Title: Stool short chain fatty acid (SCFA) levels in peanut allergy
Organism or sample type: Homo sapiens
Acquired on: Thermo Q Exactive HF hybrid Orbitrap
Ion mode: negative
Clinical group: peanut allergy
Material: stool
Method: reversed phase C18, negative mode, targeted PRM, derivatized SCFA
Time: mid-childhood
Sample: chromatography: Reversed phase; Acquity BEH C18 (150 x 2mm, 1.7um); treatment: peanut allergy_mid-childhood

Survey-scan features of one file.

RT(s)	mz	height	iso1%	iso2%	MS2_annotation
241	215.0094	3.2e6	-	-	C10H3N2O4-
241	164.0457	4.9e5	-	-
241	196.0722	2.9e5	-	-
241	154.0613	2.9e5	-	-
241	151.0504	2.0e5	-	-
241	158.0563	1.4e5	-	-
241	157.0512	1.3e5	-	-
241	187.0718	1.0e5	-	-
241	164.0345	9.0e4	-	-
241	169.0610	8.9e4	-	-
241	210.0881	8.7e4	-	-
241	157.0609	7.8e4	-	-
241	178.0503	7.8e4	-	-
241	207.0506	6.9e4	-	-
241	165.0297	4.8e4	-	-
241	162.8382	1.1e6	-	-
241	164.8353	3.6e5	-	-
241	187.8605	2.6e5	-	-
241	189.8575	1.6e5	-	-
243	205.9372	4.9e4	-	-
243	203.9390	1.3e5	-	-
245	192.9281	2.2e5	-	-
247	338.8589	5.9e4	-	-
248	192.9282	3.4e5	-	-
248	194.9237	1.5e5	-	-
248	157.0511	7.4e4	-	-
248	290.8539	6.4e4	-	-
249	260.9164	9.7e4	-	-
250	215.8681	1.5e5	-	-
250	223.7980	2.0e5	-	-
250	221.8002	1.8e5	-	-
250	225.7955	9.9e4	-	-
251	205.8392	4.9e5	-	-
251	209.8333	1.6e5	-	-
253	207.8363	4.7e5	3	-
253	217.8652	9.6e4	-	-
253	157.0511	6.5e4	-	-
253	281.9501	1.1e5	-	-
253	201.8015	6.6e4	-	-
254	195.8103	4.7e5	-	-
254	207.9307	1.1e6	-	-
255	241.8824	7.0e4	-	-
256	197.8074	6.1e5	-	-
256	199.8044	3.2e5	-	-
258	232.0032	1.3e5	-	-
258	184.9153	7.2e4	-	-
262	257.8192	7.0e4	-	-
264	255.8221	8.1e4	-	-
272	184.0357	4.8e4	-	-
276	211.0833	6.7e4	-	-
278	194.0677	5.4e4	-	-
279	202.0385	4.9e4	-	-
280	183.0517	5.9e4	-	-
280	253.0942	5.2e4	-	-
280	275.0900	5.1e4	-	-
280	219.0520	5.1e4	-	-
280	186.0514	4.7e4	-	-
280	266.0896	4.6e4	-	-
280	179.0567	2.9e5	-	-
280	218.0680	1.2e5	-	-
280	237.0628	7.6e4	-	-
280	225.0627	7.3e4	-	-
280	166.0249	5.7e4	-	-
280	237.0991	4.9e4	-	-
281	167.0566	1.4e5	-	-
281	197.0675	8.4e4	-	-
281	207.0520	7.1e4	-	-
281	159.0304	7.1e4	-	-
281	192.0408	5.4e4	-	-
281	166.0613	2.8e5	-	-
281	170.0563	1.4e5	-	-
281	221.0677	1.3e5	-	-
281	165.0409	1.1e5	-	-
281	181.0724	1.0e5	-	-
281	162.0300	1.0e5	-	-
281	206.0679	9.9e4	-	-
281	235.0835	8.5e4	-	-
281	190.0616	8.3e4	-	-
281	208.0723	8.2e4	-	-
281	212.0673	8.1e4	-	-
281	161.0114	7.9e4	-	-
281	239.0784	7.5e4	-	-
281	233.0678	7.4e4	-	-
281	195.0518	7.3e4	-	-
281	154.0249	6.6e4	-	-
281	198.0515	6.3e4	-	-
281	252.0738	5.3e4	-	-
281	153.0409	5.2e4	-	-
281	184.0277	5.2e4	-	-
281	215.0571	5.1e4	-	-
281	248.0788	8.0e4	-	-
282	188.0226	4.7e4	-	-
282	278.0895	6.1e4	-	-
283	155.9905	1.0e5	-	-
284	264.0739	5.3e4	-	-
285	152.0456	4.1e5	-	-
285	155.0565	4.9e4	-	-
286	209.0676	1.5e5	-	-
286	236.0787	9.1e4	-	-
286	189.0412	7.6e4	-	-
286	250.0945	6.7e4	-	-
286	227.0784	5.7e4	-	-
286	173.9254	8.6e4	-	-
286	156.9745	6.5e4	-	-
287	195.0882	5.8e4	-	-
288	200.9648	4.9e4	-	-
288	260.0790	6.8e4	-	-
289	203.0570	1.2e5	-	-
289	177.0411	1.0e5	-	-
289	223.0834	1.0e5	-	-
289	251.0786	6.7e4	-	-
289	262.0946	6.5e4	-	-
289	222.0629	5.4e4	-	-
289	206.0567	5.3e4	-	-
289	208.0835	5.1e4	-	-
289	234.0630	4.7e4	-	-
289	213.0626	4.6e4	-	-
289	244.0839	7.7e4	-	-
290	176.0458	1.5e5	-	-
290	274.0948	5.2e4	-	-
294	210.0516	7.3e4	-	-
294	163.0505	5.6e4	-	-
304	212.8343	6.6e4	-	-
304	214.8326	5.7e4	-	-
319	247.0836	4.7e4	-	-
320	263.0787	2.8e5	-	-
331	187.0064	9.1e4	-	-
337	224.0674	3.9e5	10	-	C9H10N3O4-
340	181.0441	7.9e4	-	-
341	180.0408	9.9e5	-	-
345	252.0626	7.9e4	-	-
351	205.9372	4.9e4	-	-
352	321.9408	5.0e4	-	-
353	217.0727	1.1e5	-	-
353	230.0681	8.8e4	-	-
353	215.0683	5.4e4	-	-
353	213.0777	5.3e4	-	-
353	229.0728	5.1e4	-	-
353	212.0574	4.9e4	-	-
353	341.9984	6.9e4	-	-
354	197.0753	2.2e7	9	1
354	233.0524	9.1e5	9	32
354	181.0803	2.9e5	9	-
354	265.0635	7.8e4	-	-
354	196.0675	7.7e4	-	-
354	260.0716	7.1e4	-	-
354	183.0959	5.1e4	-	-
354	409.9860	4.8e4	-	-
354	266.0713	4.6e4	-	-
354	198.0726	2.3e5	-	-
354	196.0692	1.9e5	-	-
355	199.0819	6.7e4	-	-
355	194.0567	2.2e6	9	-
355	330.0945	6.6e4	-	-
355	185.0463	6.1e4	-	-
355	231.0885	5.6e4	-	-
355	245.0791	4.7e4	-	-
355	172.0509	6.3e4	-	-
355	206.0565	5.4e4	-	-
355	197.0255	1.5e5	-	-
356	230.0336	9.7e4	-	-
357	197.1253	9.4e4	-	-
375	233.9534	5.7e4	-	-
390	212.0938	5.2e4	-	-
397	213.0891	6.9e4	-	-
399	275.9186	6.7e4	-	-
399	236.9293	5.8e4	-	-
410	215.8681	6.3e4	-	-
418	258.0997	5.9e4	-	-
419	206.0568	5.4e4	-	-
420	213.1580	1.1e5	-	-
421	205.8392	2.5e5	-	-
421	207.8364	2.5e5	-	-
421	213.0480	1.8e5	-	-
421	209.8334	8.0e4	-	-
421	205.9357	6.7e4	-	-
421	337.9692	5.3e4	-	-
422	187.0969	1.0e5	-	-
422	242.9434	2.6e5	-	-
422	311.0811	4.5e4	-	-
423	197.0675	6.3e4	-	-
423	426.0145	6.2e4	-	-
423	197.1087	3.3e5	-	-
423	213.1036	3.1e7	10	1
423	276.0998	1.9e5	-	-
423	281.0917	1.4e5	14	-
423	358.0269	7.2e4	-	-
423	427.2157	5.6e4	-	-
423	311.0717	5.2e4	-	-
423	282.0995	4.8e4	-	-
424	249.0808	1.7e6	10	30
424	212.0977	8.7e5	-	-
424	214.1009	3.4e5	-	-
424	221.8001	1.1e5	-	-
424	199.1244	6.7e4	-	-
424	309.9949	5.7e4	-	-
424	259.1097	5.0e4	-	-
424	248.0746	4.8e4	-	-
426	208.0724	1.3e6	9	-
426	244.0494	4.7e4	-	-
426	205.9372	7.0e4	-	-
427	213.0476	6.3e4	-	-
428	248.9604	1.2e5	-	-
430	239.0785	5.1e4	-	-
434	192.9283	1.5e5	-	-
437	226.9657	1.0e5	-	-
448	266.0784	7.2e4	-	-
449	260.0443	5.0e4	-	-
453	272.0349	1.2e5	10	-
472	157.0511	4.2e5	-	-
472	205.0727	2.2e5	12	-
472	173.0462	2.0e5	-	-
472	201.0777	1.7e5	-	-
472	217.0728	1.3e5	-	-
472	174.0666	1.3e5	-	-
472	209.0676	1.1e5	-	-
472	219.0884	1.1e5	-	-
472	244.0839	1.0e5	-	-
472	246.0996	1.0e5	-	-
472	180.0771	9.8e4	-	-
472	259.0949	9.6e4	-	-
472	206.0679	9.4e4	-	-
472	240.0890	8.2e4	-	-
472	230.0681	8.1e4	-	-
472	159.0304	7.6e4	-	-
472	273.1108	7.1e4	-	-
472	197.0676	6.0e4	-	-
472	186.0667	5.0e4	-	-
472	221.0677	9.2e4	-	-
472	257.1157	6.1e4	-	-
474	220.0725	5.5e4	-	-
475	265.9258	7.7e4	-	-
475	167.8358	4.6e4	-	-
479	161.0460	3.3e5	-	-
479	241.0842	1.3e5	-	-
479	200.0573	1.2e5	-	-
479	225.0892	1.2e5	-	-
479	158.0351	1.2e5	-	-
479	226.0732	1.1e5	-	-
479	190.0616	1.1e5	-	-
479	213.0778	9.4e4	-	-
479	185.0463	9.2e4	-	-
479	236.0787	8.4e4	-	-
479	250.0946	7.9e4	-	-
479	218.1044	7.7e4	-	-
479	167.0454	6.8e4	-	-
479	215.0571	6.4e4	-	-
479	227.0682	5.8e4	-	-
479	312.1217	5.2e4	-	-
479	187.0729	4.5e4	-	-
480	167.0566	1.3e5	-	-
480	169.0512	1.1e5	-	-
480	258.0997	7.5e4	-	-
480	160.0508	2.9e5	-	-
480	228.0888	1.8e5	-	-
480	223.0834	1.1e5	-	-
480	172.0509	1.0e5	-	-
480	230.1045	9.4e4	-	-
480	235.0835	9.3e4	-	-
480	181.0724	9.1e4	-	-
480	282.1110	7.4e4	-	-
480	207.0520	5.3e4	-	-
480	268.0953	5.1e4	-	-
482	199.0620	1.2e5	-	-
485	223.0736	6.0e4	-	-
488	188.0935	6.7e4	-	-
488	187.0732	4.8e4	-	-
488	225.0458	5.8e4	-	-
490	220.0837	1.6e5	-	-
490	218.0680	1.5e5	-	-
490	207.0883	1.3e5	-	-
490	217.0840	7.6e4	-	-
490	285.1107	6.9e4	-	-
490	229.0729	5.5e4	-	-
490	156.0558	8.1e4	-	-
491	205.9371	9.1e4	-	-
491	203.9391	2.1e5	-	-
491	321.9979	8.1e4	-	-
491	327.0325	6.8e4	-	-
491	175.9587	5.7e4	-	-
491	225.0484	2.7e5	-	-
491	159.0667	4.4e5	-	-
491	186.0779	3.9e5	-	-
491	176.0458	1.8e5	-	-
491	169.0511	1.5e5	-	-
491	172.0508	1.5e5	-	-
491	235.0833	1.2e5	-	-
491	250.0945	1.1e5	-	-
491	285.1105	1.0e5	-	-
491	256.0841	8.4e4	-	-
491	223.0738	8.2e4	-	-
491	186.0666	8.2e4	-	-
491	203.0681	7.6e4	-	-
491	283.0949	7.5e4	-	-
491	207.0520	7.1e4	-	-
491	277.1055	6.8e4	-	-
491	247.0948	6.5e4	-	-
491	238.0733	6.0e4	-	-
491	297.1106	5.8e4	-	-
491	192.0520	5.2e4	-	-
492	229.0727	6.6e4	-	-
492	187.0730	4.6e4	-	-
492	241.0495	4.6e4	-	-
492	226.1043	5.1e5	11	7
492	224.0996	1.4e5	-	-
492	294.1027	4.5e4	-	-
493	225.1068	5.1e7	10	1
493	209.1119	5.7e5	11	-
493	211.1276	1.4e5	-	-
493	451.2221	1.3e5	23	-
493	339.0876	7.2e4	-	-
493	323.0841	5.7e4	-	-
493	325.0321	5.2e4	-	-
493	257.1334	4.6e4	-	-
493	261.0839	2.8e6	12	35
493	288.1030	2.7e5	-	-
493	309.1397	7.3e4	-	-
493	487.1988	6.0e4	-	-
493	339.1001	5.4e4	-	-
493	224.1006	1.6e5	-	-
494	194.9732	4.8e5	9	-
494	268.0953	6.0e4	-	-
494	270.1110	6.3e4	-	-
495	159.0667	3.8e5	-	-
495	254.1047	4.7e4	-	-
495	183.0517	4.8e4	-	-
495	224.1007	8.7e4	-	-
497	229.1320	9.4e4	-	-
497	200.0572	1.5e5	-	-
498	225.1675	4.0e5	10	-
498	323.9957	5.3e4	-	-
498	293.0949	2.3e5	13	-
498	225.0490	1.6e5	-	-
498	339.1002	5.4e4	-	-
498	487.1987	5.4e4	-	-
499	225.1658	3.5e5	11	-
499	257.1334	4.5e4	-	-
499	451.2221	1.9e5	23	-
499	370.0297	9.0e4	-	-
499	323.0748	7.9e4	-	-
500	225.0461	3.7e5	12	-
500	223.0917	7.8e4	-	-
500	438.0173	6.6e4	-	-
500	187.0729	4.6e4	-	-
500	271.1129	9.4e4	-	-
500	222.0883	6.3e5	-	-	C10H12N3O3-
500	180.9228	9.6e4	-	-
500	321.9979	7.4e4	-	-
502	225.1679	1.4e5	-	-
504	313.0944	1.6e5	15	-
504	159.0667	4.2e5	-	-
504	187.0731	5.2e4	-	-
506	187.0732	6.0e4	-	-
510	187.0729	4.7e4	-	-
514	187.0731	4.9e4	-	-
517	187.0731	6.1e4	-	-
519	241.0943	4.6e4	-	-
519	187.0730	6.5e4	-	-
520	250.0946	1.2e5	-	-
520	247.0836	8.4e4	-	-
520	188.0460	6.9e4	-	-
520	279.1001	6.2e4	-	-
520	174.0302	4.7e4	-	-
523	187.0732	6.3e4	-	-
525	187.0731	6.6e4	-	-
528	387.1062	9.0e4	-	-
528	205.8392	7.7e4	-	-
528	207.8363	7.5e4	-	-
528	180.9228	5.1e4	-	-
528	197.8074	4.8e4	-	-
528	187.0731	7.2e4	-	-
533	187.0731	6.8e4	-	-
534	205.9364	4.9e4	-	-
538	165.9782	8.5e4	-	-
538	187.0731	6.7e4	-	-
540	187.0730	6.3e4	-	-
540	174.0301	4.8e4	-	-
542	187.0730	6.7e4	-	-
545	187.0733	8.6e4	-	-
546	215.1285	1.6e5	-	-
549	187.0730	5.8e4	-	-
552	187.0731	7.1e4	-	-
553	174.0300	5.0e4	-	-
557	174.0297	5.3e4	-	-
558	268.1054	4.9e4	-	-
558	255.1100	4.7e4	-	-
558	341.1480	4.7e4	-	-
558	252.0738	4.7e4	-	-
558	317.1004	4.6e4	-	-
558	337.1533	4.5e4	-	-
558	157.0510	9.4e5	-	-
558	166.0613	5.8e5	-	-
558	187.0731	9.4e4	-	-
558	267.1104	6.6e4	-	-
558	283.1312	6.0e4	-	-
558	228.0523	5.3e4	-	-
558	159.0555	5.2e4	-	-
558	173.0654	5.1e4	-	-
558	185.0560	5.1e4	-	-
558	336.1217	5.0e4	-	-
